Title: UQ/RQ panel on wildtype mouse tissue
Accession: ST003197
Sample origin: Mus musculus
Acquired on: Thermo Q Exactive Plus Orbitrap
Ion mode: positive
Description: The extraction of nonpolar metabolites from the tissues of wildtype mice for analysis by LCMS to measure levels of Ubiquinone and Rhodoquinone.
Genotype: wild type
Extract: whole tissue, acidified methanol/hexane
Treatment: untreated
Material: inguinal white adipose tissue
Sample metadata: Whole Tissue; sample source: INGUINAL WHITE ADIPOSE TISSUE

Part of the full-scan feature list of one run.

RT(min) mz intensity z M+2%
7.89 857.7 3.2e4 - -
7.89 877.7 2.3e4 - -
7.89 888.7 1.8e4 - -
7.89 774.6 1.7e4 - -
7.89 735.5 1.3e4 - -
7.89 956.7 1.1e4 - -
7.89 656.5 1.1e4 - -
7.89 741.5 9.8e3 - -
7.89 662.7 9.0e3 - -
7.89 714.5 8.9e3 - -
7.90 757.6 1.4e4 - -
7.90 818.6 8.8e3 - -
7.91 601.5 1.9e4 - -
7.91 900.8 1.6e4 - -
7.91 873.7 1.4e4 - -
7.91 611.6 1.1e4 - -
7.91 864.8 9.2e3 - -
7.92 932.7 3.3e4 - -
7.92 613.6 2.9e4 - -
7.92 657.5 2.1e4 - -
7.92 669.6 1.9e4 - -
7.92 843.7 1.7e4 - -
7.92 972.7 1.0e4 - -
7.92 848.7 1.0e4 - -
7.92 833.5 9.9e3 - -
7.92 643.4 9.9e3 - -
7.94 787.6 2.4e4 - -
7.94 795.6 1.5e4 - -
7.94 771.6 1.3e4 - -
7.95 628.5 2.5e4 - -
7.95 697.6 1.2e4 1 -
7.95 632.8 1.2e4 - -
7.95 656.5 1.0e4 - -
7.95 641.6 9.8e3 - -
7.97 652.4 1.2e4 - -
7.98 783.6 1.9e4 - -
7.98 757.6 1.8e4 - -
7.98 900.7 1.7e4 - -
7.99 887.7 4.8e4 - -
7.99 857.7 3.4e4 - -
7.99 928.7 2.3e4 - -
7.99 655.5 2.2e4 - -
7.99 657.5 2.1e4 - -
7.99 877.7 2.1e4 - -
7.99 601.5 1.9e4 1 -
7.99 659.5 1.6e4 - -
7.99 829.6 1.5e4 - -
7.99 745.5 1.5e4 1 -
7.99 729.5 1.3e4 - -
7.99 781.6 1.2e4 - -
7.99 862.8 1.1e4 - -
7.99 804.6 9.9e3 - -
7.99 699.4 8.9e3 - -
8.00 943.7 3.6e4 1 -
8.00 813.6 3.1e4 - -
8.00 671.5 2.8e4 - -
8.00 837.6 2.6e4 - -
8.00 673.5 2.5e4 - -
8.00 819.6 2.3e4 - -
8.00 843.7 2.1e4 - -
8.00 805.6 1.1e4 - -
8.00 833.6 1.0e4 1 -
8.00 989.7 8.8e3 - -
8.00 876.8 8.7e3 - -
8.01 799.6 3.4e4 - -
8.01 613.6 3.4e4 - -
8.01 775.6 2.6e4 - -
8.01 616.6 2.5e4 - -
8.01 815.6 1.7e4 - -
8.01 817.6 1.2e4 1 -
8.01 743.5 1.2e4 - -
8.01 714.7 1.1e4 - -
8.01 977.7 1.0e4 - -
8.01 648.8 9.4e3 - -
8.01 848.7 9.3e3 - -
8.01 797.6 1.8e4 - -
8.01 765.5 9.9e3 - -
8.01 928.2 2.6e4 - -
8.01 638.6 2.3e4 1 -
8.01 888.7 1.6e4 - -
8.01 873.7 1.4e4 - -
8.01 875.7 1.0e4 - -
8.01 822.6 1.0e4 - -
8.01 772.6 1.0e4 - -
8.01 668.6 3.9e4 - -
8.01 610.6 3.0e4 1 -
8.01 697.6 1.6e4 - -
8.01 646.8 1.3e4 - -
8.01 725.5 9.5e3 - -
8.01 958.7 9.4e3 - -
8.02 658.5 2.1e4 - -
8.02 769.6 1.5e4 - -
8.02 704.5 1.5e4 - -
8.02 661.5 1.4e4 - -
8.02 703.5 1.2e4 - -
8.02 833.6 9.7e3 - -
8.02 779.6 8.8e3 - -
8.02 719.5 1.1e4 - -
8.02 738.5 1.0e4 - -
8.02 960.7 1.0e4 - -
8.02 696.7 2.6e4 1 28
8.02 644.5 2.5e4 - -
8.02 931.2 1.1e4 - -
8.03 857.7 2.7e4 - -
8.03 613.6 2.7e4 - -
8.03 638.6 2.6e4 - -
8.03 757.6 1.7e4 - -
8.03 829.6 1.4e4 - -
8.03 831.6 1.2e4 - -
8.03 817.6 1.1e4 - -
8.03 818.6 1.1e4 - -
8.03 656.5 1.0e4 - -
8.03 610.6 2.8e4 - -
8.03 646.8 1.3e4 - -
8.03 852.7 9.9e3 - -
8.04 696.6 2.4e4 - -
8.04 628.5 2.4e4 - -
8.04 877.7 1.8e4 - -
8.04 934.9 1.0e4 - -
8.04 613.6 2.7e4 - -
8.04 743.4 1.2e4 - -
8.04 644.5 2.4e4 - -
8.04 657.5 1.7e4 - -
8.04 911.3 1.6e4 - -
8.04 873.7 9.8e3 - -
8.04 715.5 9.2e3 1 -
8.04 724.5 8.9e3 - -
8.05 757.6 1.6e4 - -
8.05 659.5 1.3e4 - -
8.05 833.6 1.1e4 - -
8.05 728.5 8.7e3 - -
8.05 774.6 1.4e4 - -
8.05 817.6 1.3e4 1 -
8.05 815.6 1.1e4 - -
8.05 639.6 1.0e4 - -
8.05 611.6 9.7e3 - -
8.05 771.6 1.2e4 - -
8.05 668.6 3.6e4 - -
8.05 950.3 1.8e4 - -
8.05 900.8 1.2e4 - -
8.06 696.7 2.3e4 1 24
8.06 628.5 2.3e4 - -
8.06 656.5 1.1e4 - -
8.06 833.6 1.1e4 - -
8.06 943.7 3.0e4 - -
8.06 638.6 2.3e4 - -
8.06 774.6 2.0e4 - -
8.06 877.7 2.0e4 - -
8.06 659.5 1.5e4 - -
8.06 689.5 1.3e4 - -
8.06 661.5 1.2e4 - -
8.06 888.7 1.5e4 - -
8.06 757.6 1.5e4 - -
8.07 668.6 3.3e4 - -
8.07 857.7 2.6e4 - -
8.07 696.6 2.6e4 1 -
8.07 852.7 9.9e3 - -
8.07 610.2 9.0e3 - -
8.07 948.3 2.1e4 - -
8.07 951.3 1.2e4 - -
8.08 685.4 4.8e4 - -
8.08 706.5 2.4e4 - -
8.08 943.7 1.8e4 - -
8.08 877.7 1.4e4 - -
8.08 657.5 1.3e4 - -
8.08 659.5 1.3e4 - -
8.09 857.7 3.2e4 - -
8.09 771.5 9.8e3 - -
8.09 943.7 2.6e4 - -
8.09 843.7 2.2e4 - -
8.09 707.5 1.8e4 - -
8.09 900.7 1.3e4 - -
8.09 763.6 1.1e4 - -
8.09 805.6 1.0e4 - -
8.09 835.6 2.2e4 - -
8.09 773.6 2.2e4 - -
8.09 731.5 2.0e4 - -
8.09 631.6 1.9e4 - -
8.09 820.6 1.3e4 - -
8.09 656.5 1.2e4 - -
8.09 815.6 1.1e4 - -
8.09 796.6 1.1e4 - -
8.09 715.5 1.1e4 - -
8.09 601.5 1.6e4 - -
8.10 929.2 2.4e4 1 -
8.10 628.5 2.2e4 - -
8.10 877.7 2.1e4 - -
8.10 930.9 1.9e4 - -
8.10 757.6 1.7e4 - -
8.10 659.5 1.6e4 - -
8.10 817.6 1.3e4 - -
8.10 743.5 9.9e3 - -
8.10 686.4 2.6e4 - -
8.10 610.6 2.4e4 - -
8.10 949.3 2.1e4 - -
8.10 730.6 1.5e4 - -
8.10 829.6 1.4e4 1 -
8.10 852.7 1.2e4 - -
8.10 661.5 1.1e4 - -
8.10 638.6 2.2e4 1 -
8.10 696.7 2.8e4 - -
8.10 874.8 1.4e4 - -
8.10 659.5 1.3e4 - -
8.10 646.8 1.2e4 - -
8.10 931.9 1.1e4 - -
8.11 927.2 2.6e4 - -
8.11 774.6 1.6e4 - -
8.11 815.6 1.3e4 - -
8.11 978.8 9.9e3 - -
8.11 600.5 1.9e4 - -
8.11 843.7 1.6e4 - -
8.11 900.7 1.3e4 - -
8.11 643.4 9.4e3 - -
8.11 741.5 9.4e3 - -
8.11 610.6 2.3e4 - -
8.11 705.5 1.6e4 - -
8.11 639.6 9.4e3 - -
8.11 888.7 1.8e4 - -
8.12 604.5 3.3e4 - -
8.12 952.8 3.1e4 - -
8.12 629.5 2.0e4 - -
8.12 771.6 1.6e4 - -
8.12 767.5 1.6e4 - -
8.12 880.8 1.6e4 - -
8.12 696.7 2.5e4 1 -
8.12 851.7 1.3e4 - -
8.12 639.6 1.1e4 - -
8.12 613.6 2.3e4 - -
8.12 611.6 1.2e4 - -
8.12 822.6 1.0e4 - -
8.12 818.6 9.8e3 - -
8.13 843.7 1.7e4 - -
8.13 857.7 3.3e4 - -
8.13 646.7 1.0e4 - -
8.13 613.6 2.3e4 - -
8.13 638.6 1.9e4 - -
8.13 659.5 1.4e4 - -
8.13 662.7 9.4e3 - -
8.13 656.5 9.4e3 - -
8.14 888.7 1.6e4 - -
8.14 771.6 1.3e4 - -
8.14 757.5 1.2e4 - -
8.14 833.6 1.1e4 - -
8.14 610.6 2.4e4 1 -
8.14 628.5 2.4e4 - -
8.14 605.5 1.8e4 - -
8.15 612.6 4.5e4 1 -
8.15 646.7 1.0e4 - -
8.15 900.8 1.4e4 - -
8.15 844.7 1.1e4 - -
8.15 878.7 9.9e3 - -
8.15 659.5 1.1e4 - -
8.16 657.5 1.6e4 - -
8.16 601.5 1.4e4 - -
8.16 833.6 1.0e4 1 -
8.16 613.6 2.7e4 - -
8.16 656.5 1.3e4 - -
8.16 743.5 1.1e4 - -
8.16 994.8 1.0e4 - -
8.17 843.7 1.8e4 - -
8.17 657.5 1.6e4 - -
8.17 661.5 1.3e4 - -
8.17 771.6 1.2e4 - -
8.17 873.7 1.1e4 - -
8.17 659.5 1.1e4 - -
8.17 960.7 1.0e4 - -
8.17 700.5 9.2e3 - -
8.17 605.5 2.1e4 - -
8.17 757.6 1.9e4 1 -
8.17 773.6 1.7e4 1 -
8.17 656.5 1.4e4 - -
8.17 697.6 1.2e4 1 -
8.17 817.6 1.2e4 - -
8.17 852.7 9.2e3 - -
8.17 628.5 2.4e4 - -
8.17 829.6 1.5e4 - -
8.17 730.6 1.4e4 - -
8.17 957.8 1.4e4 - -
8.17 646.8 1.0e4 - -
8.17 824.6 9.5e3 - -
8.17 943.7 2.7e4 - -
8.17 659.5 1.6e4 - -
8.17 815.6 1.5e4 - -
8.17 771.6 1.3e4 - -
8.17 769.6 1.2e4 - -
8.17 848.6 1.2e4 - -
8.17 833.5 1.2e4 1 -
8.17 610.2 1.1e4 - -
8.18 615.6 4.7e4 - -
8.18 906.8 1.5e4 - -
8.18 957.3 1.5e4 - -
8.18 862.8 9.7e3 - -
8.18 765.5 1.1e4 - -
8.18 668.6 3.1e4 - -
8.18 843.7 1.5e4 - -
8.18 661.5 1.3e4 1 -
8.18 639.6 1.0e4 - -
8.18 738.5 9.5e3 - -
8.18 643.5 8.7e3 - -
8.19 773.6 1.9e4 - -
8.19 757.6 1.5e4 1 -
8.19 977.8 1.3e4 - -
8.19 958.3 1.5e4 - -
8.20 605.5 2.6e4 - -
8.20 610.6 2.5e4 1 -
8.20 766.5 2.0e4 - -
8.20 815.6 1.4e4 - -
8.20 730.6 1.2e4 - -
8.20 743.5 1.1e4 - -
8.20 857.7 3.1e4 - -
8.20 833.6 1.2e4 - -
8.20 822.6 8.9e3 - -
8.20 657.5 2.0e4 - -
8.20 888.7 1.4e4 - -
8.20 956.8 1.2e4 - -
8.20 818.6 1.1e4 - -
8.21 629.5 1.4e4 - -
8.21 771.6 1.4e4 - -
8.21 857.7 2.8e4 - -
8.21 641.4 2.4e4 - -
8.21 877.7 2.1e4 - -
8.21 843.7 1.8e4 - -
8.21 601.5 1.5e4 - -
8.21 681.5 4.2e4 - -
8.21 605.5 2.4e4 1 -
8.21 610.6 2.4e4 1 -
8.21 638.6 2.1e4 1 -
8.21 795.6 1.3e4 - -
8.21 646.7 1.0e4 - -
8.21 697.6 1.0e4 - -
8.21 668.6 3.0e4 - -
8.22 610.2 1.0e4 - -
8.22 659.5 1.5e4 - -
8.22 613.5 2.3e4 - -
8.22 859.7 2.2e4 - -
8.22 657.5 1.9e4 - -
8.22 903.8 1.3e4 - -
8.22 771.5 1.1e4 - -
8.22 852.7 9.4e3 - -
8.22 667.6 9.2e3 - -
8.23 904.8 3.8e4 1 -
8.23 604.5 3.2e4 - -
8.23 774.6 1.6e4 - -
8.23 730.6 1.5e4 - -
8.23 873.7 1.1e4 - -
8.23 794.6 9.0e3 - -
8.23 714.7 9.0e3 - -
8.23 668.6 3.2e4 - -
8.23 682.5 1.5e4 - -
8.23 833.6 1.0e4 - -
8.23 604.6 2.9e4 - -
8.23 943.7 2.9e4 - -
8.23 628.5 2.3e4 - -
8.23 629.5 2.1e4 - -
8.23 698.7 9.3e3 - -
8.23 756.6 9.0e3 - -
8.24 843.7 1.6e4 - -
8.24 771.6 1.2e4 - -
8.24 613.6 2.5e4 - -
8.24 757.6 1.6e4 - -
8.24 829.6 1.4e4 - -
8.24 743.5 1.0e4 - -
8.24 817.5 9.3e3 - -
8.24 888.7 1.5e4 - -
8.24 646.8 1.2e4 - -
8.24 656.5 1.1e4 - -
8.25 843.7 1.7e4 - -
8.25 639.6 1.1e4 - -
8.25 605.5 2.3e4 - -
8.25 817.5 1.2e4 1 -
8.25 659.5 1.7e4 - -
8.25 877.7 1.6e4 - -
8.25 661.5 1.3e4 - -
8.25 772.6 1.2e4 - -
8.26 656.5 1.0e4 - -
8.26 966.7 9.2e3 - -
8.26 605.5 2.8e4 - -
8.26 628.5 2.4e4 - -
8.26 731.5 1.9e4 - -
8.26 829.6 1.6e4 - -
8.26 815.6 1.4e4 - -
8.26 769.6 1.4e4 - -
8.26 646.7 1.1e4 - -
8.26 724.5 1.0e4 - -
8.26 611.6 1.0e4 - -
8.26 662.7 9.7e3 - -
8.26 779.6 9.0e3 - -
8.26 766.5 2.0e4 - -
8.26 638.6 2.0e4 - -
8.26 852.7 9.5e3 - -
8.27 843.7 1.8e4 - -
8.27 877.7 1.7e4 1 -
8.28 638.6 2.3e4 1 -
8.28 686.4 2.2e4 - -
8.28 629.5 1.9e4 - -
8.28 771.6 1.7e4 - -
8.28 888.7 1.5e4 - -
8.28 833.6 1.3e4 - -
8.28 646.8 1.2e4 - -
8.28 873.7 1.1e4 - -
